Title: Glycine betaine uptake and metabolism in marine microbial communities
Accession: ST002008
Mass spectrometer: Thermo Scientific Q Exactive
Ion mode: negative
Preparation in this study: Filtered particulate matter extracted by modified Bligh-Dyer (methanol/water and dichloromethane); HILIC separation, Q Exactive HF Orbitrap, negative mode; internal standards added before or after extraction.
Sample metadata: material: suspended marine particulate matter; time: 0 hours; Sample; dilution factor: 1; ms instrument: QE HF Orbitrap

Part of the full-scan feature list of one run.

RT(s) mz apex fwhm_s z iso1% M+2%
1041 61.0061 1.9e5 14 - - -
1041 257.9214 1.4e5 10 - - -
1041 198.9556 1.1e5 8 - - -
1042 61.0166 6.5e5 17 - - -
1042 60.9783 1.7e5 8 - - -
1042 256.9111 1.6e5 34 - - -
1043 61.9985 1.8e5 6 - - -
1044 60.8697 6.6e5 7 - - -
1044 228.0087 2.0e5 42 - - -
1044 114.9352 1.5e5 49 - - -
1044 249.9704 1.2e5 28 - - -
1044 192.9718 1.2e5 20 - - -
1046 135.9442 2.1e5 100 - - -
1046 129.0548 1.1e5 8 - - -
1047 130.0401 4.2e5 8 - - -
1047 133.9841 1.9e5 75 - - -
1047 116.0243 1.7e5 5 - - -
1048 163.0618 5.7e5 8 - - -
1048 110.0349 3.7e5 8 - - -
1048 173.0463 2.0e5 7 - - -
1048 157.0116 1.4e5 22 - - -
1048 222.9148 1.2e5 18 - - -
1050 145.0511 7.7e5 8 - - -
1050 108.0193 2.8e5 6 - - -
1050 216.0889 1.5e5 6 - - -
1050 160.0509 1.5e5 8 - - -
1050 173.0826 1.4e5 29 - - -
1050 161.0461 1.4e5 10 - - -
1050 165.0187 1.2e5 25 - - -
1050 201.0778 9.4e4 5 - - -
1051 122.0349 5.1e5 8 - - -
1051 148.0508 4.8e5 8 - - -
1051 134.0351 4.0e5 8 - - -
1051 146.0714 1.7e5 8 - - -
1051 121.0397 1.7e5 6 - - -
1051 198.0782 1.6e5 9 - - -
1051 141.0006 1.2e5 8 - - -
1052 174.9738 1.0e5 8 - - -
1053 60.8696 7.7e5 8 - - -
1053 116.9275 3.6e5 34 - - -
1053 61.0269 2.6e5 14 - - -
1056 339.9046 1.2e5 6 - - -
1056 236.9150 9.7e4 11 - - -
1056 166.0538 7.9e4 8 - - -
1057 175.0620 3.1e5 5 - - -
1057 177.0776 2.6e5 8 - - -
1057 80.0106 1.1e5 8 - - -
1058 60.8696 5.3e5 6 - - -
1058 118.0401 3.8e5 8 - - -
1058 144.0559 2.7e5 8 - - -
1058 149.0461 2.1e5 5 - - -
1059 60.9737 1.8e5 54 - - -
1059 100.0393 1.0e5 10 - - -
1060 60.9573 2.3e5 6 - - -
1062 61.0167 5.4e5 7 - - -
1063 188.9539 1.9e5 75 - - -
1063 248.9227 1.7e5 16 - - -
1064 272.9245 1.7e5 106 - - -
1064 257.9211 1.2e5 8 - - -
1066 60.8697 6.7e5 5 - - -
1067 228.0077 2.0e5 40 - - -
1067 61.0097 1.4e5 19 - - -
1068 120.0557 5.3e5 5 - - -
1068 134.0351 4.7e5 6 - - -
1068 133.0510 4.1e5 21 - - -
1068 157.0512 3.8e5 10 - - -
1068 177.0776 2.1e5 5 - - -
1068 164.0458 1.9e5 8 - - -
1068 146.0715 1.8e5 4 - - -
1068 161.0461 1.7e5 6 - - -
1068 185.0826 1.3e5 8 - - -
1068 101.0345 1.0e5 8 - - -
1069 61.0269 2.8e5 25 - - -
1069 191.9753 9.5e4 12 - - -
1070 60.8696 6.1e5 4 - - -
1070 253.9029 1.8e5 9 - - -
1070 348.8701 9.0e4 8 - - -
1070 173.9770 9.0e4 8 - - -
1070 346.8759 8.0e4 8 - - -
1073 60.9668 7.3e5 7 - - -
1073 94.9795 6.7e5 47 - - -
1073 61.0038 3.5e5 7 - - -
1073 257.9213 2.0e5 16 - - -
1073 203.9285 1.4e5 13 - - -
1074 60.8697 7.2e5 12 - - -
1074 112.9981 1.3e5 13 - - -
1076 339.9046 2.0e5 23 - - -
1076 265.9105 2.0e5 38 - - -
1076 138.0188 1.3e5 28 - - -
1076 245.9140 1.1e5 10 - - -
1077 108.0556 9.1e4 8 - - -
1078 84.0079 1.8e5 8 - - -
1078 100.0393 1.2e5 17 - - -
1079 122.0350 6.9e5 5 - - -
1079 92.0243 6.2e5 5 - - -
1079 118.0400 4.8e5 11 - - -
1079 171.0669 4.7e5 12 - - -
1079 162.0666 3.8e5 11 - - -
1079 161.0461 3.5e5 8 - - -
1079 202.0731 3.5e5 9 - - -
1079 90.0086 3.4e5 7 - - -
1079 172.0623 2.7e5 20 - - -
1079 198.0782 2.6e5 14 - - -
1079 187.0620 2.6e5 12 - - -
1079 93.0083 2.5e5 6 - - -
1079 99.0189 2.5e5 10 - - -
1079 184.0623 2.5e5 13 - - -
1079 121.0397 2.2e5 14 - - -
1079 137.0348 2.1e5 34 - - -
1079 69.0081 2.0e5 8 - - -
1079 116.0244 2.0e5 14 - - -
1079 133.0398 1.7e5 21 - - -
1079 134.0714 1.6e5 5 - - -
1079 135.0555 1.5e5 10 - - -
1079 164.0459 1.4e5 8 - - -
1079 203.0935 1.2e5 7 - - -
1079 165.0775 1.1e5 6 - - -
1080 68.0130 7.2e5 5 - - -
1080 163.0618 7.0e5 7 - - -
1080 66.0086 6.1e5 4 - - -
1080 136.0507 6.1e5 6 - - -
1080 131.0354 5.9e5 15 - - -
1080 134.0351 5.2e5 6 - - -
1080 175.0620 4.6e5 6 - - -
1080 159.0669 4.3e5 10 - - -
1080 150.0665 4.2e5 10 - - -
1080 110.0349 3.7e5 5 - - -
1080 108.0192 3.4e5 6 - - -
1080 111.0553 3.0e5 7 - - -
1080 65.9972 2.8e5 5 - - -
1080 149.0460 2.5e5 16 - - -
1080 139.0504 2.0e5 6 - - -
1080 152.0457 1.9e5 9 - - -
1080 144.0558 1.8e5 17 - - -
1080 140.0457 1.7e5 9 - - -
1080 146.0351 1.5e5 11 - - -
1080 61.0083 1.4e5 5 - - -
1080 164.0822 9.0e4 12 - - -
1080 185.0827 8.6e4 8 - - -
1081 178.0616 1.1e5 9 - - -
1082 253.9027 1.5e5 7 - - -
1082 101.0345 1.3e5 9 - - -
1083 80.0106 1.9e5 13 - - -
1084 119.0241 2.0e5 22 - - -
1084 88.0028 9.7e4 8 - - -
1086 94.9795 6.3e5 213 - - -
1086 85.0284 1.1e5 8 - - -
1088 100.0393 1.3e5 9 - - -
1091 123.9010 1.5e5 16 - - -
1091 256.9469 1.5e5 9 - - -
1091 192.9719 1.1e5 12 - - -
1092 348.8707 8.3e4 8 - - -
1093 339.9047 8.8e4 6 - - -
1094 61.0021 6.2e5 8 - - -
1094 96.9687 2.0e5 41 - - -
1094 165.0186 1.3e5 29 - - -
1094 88.0028 1.3e5 18 - - -
1094 249.9704 1.3e5 30 - - -
1095 80.0105 1.4e5 37 - - -
1096 90.0086 7.6e5 5 - - -
1096 148.0508 7.3e5 9 - - -
1096 136.0506 7.1e5 7 - - -
1096 121.0509 6.8e5 9 - - -
1096 134.0351 6.8e5 9 - - -
1096 133.0510 6.0e5 8 - - -
1096 159.0669 5.5e5 6 - - -
1096 147.0667 5.3e5 5 - - -
1096 107.0434 4.9e5 8 - - -
1096 202.0731 4.8e5 4 - - -
1096 162.0666 4.8e5 14 - - -
1096 187.0619 4.7e5 5 - - -
1096 175.0620 4.6e5 8 - - -
1096 172.0622 4.6e5 4 - - -
1096 189.0777 3.8e5 15 - - -
1096 116.0244 3.7e5 6 - - -
1096 119.0241 3.5e5 4 - - -
1096 121.0397 3.2e5 6 - - -
1096 173.0825 3.2e5 5 - - -
1096 146.0351 3.0e5 4 - - -
1096 198.0782 2.9e5 12 - - -
1096 160.0509 2.9e5 13 - - -
1096 133.0398 2.8e5 12 - - -
1096 173.0462 2.7e5 8 - - -
1096 161.0461 2.7e5 24 - - -
1096 60.9797 2.7e5 9 - - -
1096 146.0715 2.5e5 8 - - -
1096 174.0667 2.4e5 7 - - -
1096 144.0558 2.4e5 24 - - -
1096 216.0889 2.3e5 12 - - -
1096 190.0729 2.2e5 8 - - -
1096 184.0622 2.0e5 12 - - -
1096 133.0591 1.7e5 8 - - -
1096 191.0569 1.7e5 6 - - -
1096 213.0729 1.7e5 8 - - -
1096 150.0300 1.5e5 8 - - -
1096 142.0402 1.1e5 9 - - -
1096 129.0912 9.9e4 9 - - -
1097 141.0006 8.8e4 9 - - -
1098 177.0776 3.3e5 12 - - -
1099 96.0080 1.4e5 4 - - -
1101 61.0359 3.7e5 17 - - -
1101 60.9567 3.3e5 43 - - -
1101 249.9703 1.4e5 40 - - -
1102 60.9668 7.6e5 9 - - -
1102 60.8697 6.9e5 8 - - -
1102 164.0458 1.7e5 11 - - -
1102 96.0556 1.4e5 8 - - -
1103 248.9225 1.3e5 8 - - -
1103 112.9981 1.0e5 14 - - -
1103 108.0385 1.5e5 7 - - -
1103 117.0189 1.4e5 12 - - -
1103 139.0503 1.3e5 18 - - -
1103 113.0346 1.3e5 7 - - -
1103 178.0617 1.2e5 7 - - -
1103 183.0670 1.1e5 10 - - -
1103 110.0430 1.0e5 13 - - -
1105 222.9150 1.1e5 8 - - -
1106 61.0019 6.8e5 6 - - -
1107 157.0115 1.2e5 6 - - -
1108 60.8697 7.0e5 8 - - -
1108 95.0240 4.8e5 5 - - -
1108 146.0715 2.2e5 8 - - -
1108 96.0080 1.6e5 15 - - -
1108 133.0591 1.2e5 7 - - -
1108 191.9753 9.2e4 17 - - -
1109 129.0911 1.3e5 8 - - -
1110 60.9790 3.5e5 12 - - -
1110 256.9469 1.3e5 18 - - -
1112 322.9189 1.2e5 20 - - -
1112 114.9350 1.0e5 11 - - -
1113 105.9348 1.3e5 20 - - -
1113 120.0192 7.7e4 8 - - -
1114 61.0036 3.2e5 21 - - -
1114 232.9240 1.5e5 12 - - -
1116 92.0243 7.7e5 5 - - -
1116 122.0349 7.3e5 8 - - -
1116 131.0354 6.3e5 8 - - -
1116 105.0447 6.2e5 8 - - -
1116 118.0400 5.3e5 15 - - -
1116 81.0446 5.1e5 14 - - -
1116 107.0240 4.9e5 4 - - -
1116 130.0401 4.3e5 8 - - -
1116 175.0619 4.1e5 8 - - -
1116 110.0348 4.0e5 4 - - -
1116 133.0510 4.0e5 12 - - -
1116 186.0781 3.8e5 8 - - -
1116 65.9973 3.2e5 21 - - -
1116 138.0663 2.7e5 15 - - -
1116 146.0351 2.4e5 8 - - -
1116 160.0507 2.2e5 8 - - -
1116 111.0187 2.2e5 9 - - -
1116 152.0457 2.1e5 10 - - -
1116 228.0077 2.0e5 47 - - -
1116 140.0457 2.0e5 5 - - -
1116 190.0730 1.9e5 8 - - -
1116 76.9868 1.7e5 11 - - -
1116 146.0715 1.7e5 17 - - -
1116 119.0240 1.7e5 14 - - -
1116 193.0725 1.6e5 11 - - -
1116 200.0938 1.1e5 6 - - -
1116 243.1000 1.1e5 15 - - -
1117 90.0086 5.8e5 6 - - -
1117 93.0082 3.0e5 11 - - -
1117 149.0460 2.6e5 16 - - -
1117 164.0458 1.5e5 16 - - -
1117 225.0894 1.3e5 9 - - -
1117 192.9719 9.7e4 8 - - -
1118 112.9846 1.1e5 28 - - -
1118 214.9334 1.0e5 26 - - -
1118 198.9558 9.7e4 15 - - -
1118 248.9225 8.8e4 7 - - -
1119 188.9539 2.1e5 8 - - -
1119 61.0367 1.4e5 6 - - -
1119 138.0187 1.6e5 15 - - -
1120 80.9156 1.1e5 14 - - -
1121 87.0188 1.6e5 14 - - -
1122 60.9735 2.0e5 46 - - -
1122 339.9045 1.3e5 20 - - -
1123 191.9752 1.3e5 10 - - -
1125 144.0559 2.8e5 5 - - -
1125 96.0556 1.6e5 24 - - -
1126 61.0173 3.5e5 13 - - -
1127 60.8696 6.8e5 11 - - -
1128 265.9102 1.2e5 8 - - -
1129 123.9010 1.4e5 43 - - -
1130 107.0240 4.6e5 8 - - -
1131 190.0730 1.1e5 8 - - -
1133 256.9468 1.2e5 13 - - -
1134 60.9668 6.1e5 8 - - -
1134 214.9334 1.2e5 8 - - -
1136 154.3955 9.1e4 9 - - -
1136 60.8697 6.2e5 11 - - -
1136 101.0345 8.4e4 8 - - -
1138 65.9972 5.6e5 6 - - -
1138 108.0192 5.2e5 5 - - -
1138 157.0512 5.0e5 10 - - -
1138 124.0506 4.7e5 4 - - -
1138 110.0349 4.2e5 6 - - -
1138 140.0456 2.4e5 11 - - -
1138 84.0191 1.6e5 6 - - -
1138 114.9352 1.4e5 24 - - -
1138 110.0430 1.2e5 16 - - -
1138 119.0604 1.1e5 8 - - -
1138 192.9718 8.7e4 9 - - -
1139 214.0808 1.6e5 14 - - -
1139 165.0186 1.3e5 23 - - -
1140 225.0892 1.2e5 8 - - -
1142 80.0105 1.2e5 11 - - -
1143 205.0728 1.2e5 8 - - -
1144 131.0354 6.4e5 6 - - -
1144 60.8697 6.3e5 4 - - -
1144 122.0349 5.1e5 7 - - -
1144 246.9299 1.8e5 24 - - -
1144 146.0351 1.8e5 8 - - -
1144 256.9111 1.1e5 21 - - -
1145 60.9668 6.6e5 8 - - -
1145 133.0397 1.7e5 13 - - -
1145 241.0845 1.1e5 8 - - -
1147 61.0027 5.1e5 6 - - -
1147 61.0092 1.4e5 7 - - -
1148 112.9846 1.6e5 15 - - -
1148 101.0345 1.5e5 18 - - -
1150 123.9010 1.3e5 7 - - -
1150 105.9348 9.7e4 4 - - -
1151 133.9841 2.0e5 10 - - -
1152 107.0240 6.3e5 7 - - -
1152 108.0192 5.5e5 4 - - -
1152 93.0082 5.4e5 4 - - -
1152 99.0188 4.9e5 4 - - -
1152 65.9972 4.7e5 7 - - -
1152 125.0346 4.0e5 6 - - -
1152 76.9868 3.8e5 6 - - -
1152 113.0345 3.0e5 6 - - -
1152 76.0028 2.9e5 6 - - -
1152 111.0189 2.7e5 27 - - -
1152 127.0502 2.2e5 15 - - -
1152 117.0187 2.1e5 7 - - -
1152 94.0286 2.0e5 23 - - -
1152 96.0080 1.9e5 44 - - -
1152 72.9919 1.5e5 7 - - -
1152 61.0098 1.5e5 6 - - -
1152 164.0822 1.2e5 5 - - -
1152 84.0191 1.2e5 6 - - -
1153 60.9784 1.7e5 8 - - -
1153 166.0536 1.1e5 9 - - -
1155 131.0353 7.8e5 12 - - -
1155 175.0620 4.9e5 18 - - -
1155 90.0086 4.3e5 8 - - -
1155 61.0173 4.0e5 13 - - -
1155 61.0269 3.2e5 31 - - -
1155 173.0826 2.0e5 26 - - -
1155 210.0782 1.9e5 9 - - -
1155 203.0933 1.8e5 9 - - -
1155 185.0825 1.8e5 16 - - -
1155 112.9981 1.3e5 23 - - -
1155 114.9352 1.2e5 17 - - -
1155 156.0559 1.2e5 13 - - -
1155 135.0190 1.0e5 8 - - -
1156 183.0670 1.2e5 10 - - -
1156 89.0232 1.0e5 13 - - -
1157 191.0570 1.5e5 10 - - -
1157 274.9096 1.0e5 7 - - -
1158 60.8696 5.4e5 5 - - -
1158 228.0039 2.0e5 81 - - -
1158 213.0732 1.5e5 5 - - -
1159 163.0618 7.7e5 18 - - -
1159 82.0287 6.9e5 6 - - -
1159 123.0554 5.3e5 12 - - -
1159 95.0240 5.3e5 11 - - -
1159 111.0553 4.1e5 5 - - -
1159 164.0458 2.2e5 15 - - -
1159 140.0456 2.1e5 10 - - -
1159 272.9245 1.8e5 129 - - -
1159 96.0556 1.8e5 17 - - -
1159 101.0233 1.7e5 62 - - -
1159 120.0192 1.5e5 8 - - -
1159 165.0775 9.5e4 4 - - -
1159 207.0884 7.2e4 9 - - -
1160 159.0669 5.5e5 20 - - -
1160 82.0399 4.5e5 12 - - -
1160 110.0349 4.1e5 13 - - -
1160 248.9223 1.5e5 8 - - -
1160 214.0801 1.4e5 40 - - -
1160 88.0029 1.4e5 9 - - -
1160 161.0826 1.3e5 15 - - -
1161 60.9784 2.4e5 24 - - -
1162 246.9301 1.2e5 8 - - -
1163 61.0164 4.0e5 9 - - -
1164 60.8696 6.9e5 10 - - -
1164 135.0554 1.9e5 15 - - -
1164 80.0106 1.4e5 31 - - -
1164 222.9147 1.3e5 7 - - -
1165 118.0400 7.6e5 5 - - -
1165 61.0269 2.9e5 17 - - -
1165 228.0889 2.2e5 17 - - -
1165 123.0189 1.9e5 17 - - -
1165 200.0937 1.6e5 18 - - -
1165 133.0591 1.5e5 18 - - -
1165 135.0303 1.4e5 15 - - -
1166 73.0283 2.4e5 51 - - -
